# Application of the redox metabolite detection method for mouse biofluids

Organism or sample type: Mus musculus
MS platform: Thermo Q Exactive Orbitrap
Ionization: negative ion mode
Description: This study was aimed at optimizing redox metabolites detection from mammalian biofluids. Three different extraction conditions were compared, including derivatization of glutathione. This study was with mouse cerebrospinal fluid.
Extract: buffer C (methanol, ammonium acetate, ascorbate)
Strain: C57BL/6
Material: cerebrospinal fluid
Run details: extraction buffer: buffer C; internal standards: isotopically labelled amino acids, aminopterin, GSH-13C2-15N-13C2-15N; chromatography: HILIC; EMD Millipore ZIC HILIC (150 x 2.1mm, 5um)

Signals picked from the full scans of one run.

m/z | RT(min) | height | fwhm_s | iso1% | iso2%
160.842 | 8.02 | 5.4e4 | 15 | - | -
224.940 | 8.02 | 4.8e4 | 5 | - | -
136.040 | 8.02 | 4.6e4 | 124 | - | -
166.033 | 8.02 | 4.1e4 | 11 | - | -
397.008 | 8.02 | 3.6e4 | 17 | - | -
335.026 | 8.02 | 3.5e4 | 16 | - | -
335.022 | 8.02 | 3.5e4 | 17 | - | -
311.051 | 8.02 | 3.1e4 | 8 | - | -
217.030 | 8.02 | 3.1e4 | 8 | - | -
127.040 | 8.02 | 2.8e4 | 15 | - | -
236.174 | 8.02 | 2.5e4 | 5 | - | -
379.069 | 8.02 | 2.3e4 | 5 | - | -
209.989 | 8.02 | 2.2e4 | 9 | - | -
537.026 | 8.02 | 1.8e4 | 5 | - | -
341.019 | 8.05 | 1.4e5 | 12 | 14 | -
299.062 | 8.05 | 8.3e4 | 9 | - | -
353.054 | 8.05 | 6.5e4 | 18 | - | -
229.997 | 8.05 | 6.1e4 | 21 | - | -
333.044 | 8.05 | 3.4e4 | 15 | - | -
182.010 | 8.05 | 3.3e4 | 17 | - | -
167.045 | 8.05 | 3.2e4 | 15 | - | -
365.054 | 8.05 | 2.6e4 | 23 | - | -
299.044 | 8.05 | 2.5e4 | 27 | - | -
91.040 | 8.05 | 2.3e4 | 6 | - | -
365.043 | 8.05 | 2.3e4 | 7 | - | -
249.171 | 8.05 | 2.1e4 | 3 | - | -
516.033 | 8.05 | 2.1e4 | 5 | - | -
172.958 | 8.05 | 2.1e4 | 6 | - | -
381.000 | 8.05 | 1.9e4 | 12 | - | -
325.041 | 8.05 | 1.9e4 | 8 | - | -
329.030 | 8.05 | 1.8e4 | 6 | - | -
245.078 | 8.05 | 1.8e4 | 5 | - | -
693.076 | 8.05 | 1.8e4 | 9 | - | -
515.044 | 8.05 | 1.7e4 | 3 | - | -
132.868 | 8.07 | 1.2e5 | 44 | - | -
263.058 | 8.07 | 9.4e4 | 12 | - | -
507.058 | 8.07 | 7.8e4 | 9 | - | -
135.023 | 8.07 | 7.6e4 | 20 | - | -
313.024 | 8.07 | 7.5e4 | 12 | - | -
308.067 | 8.07 | 6.6e4 | 8 | - | -
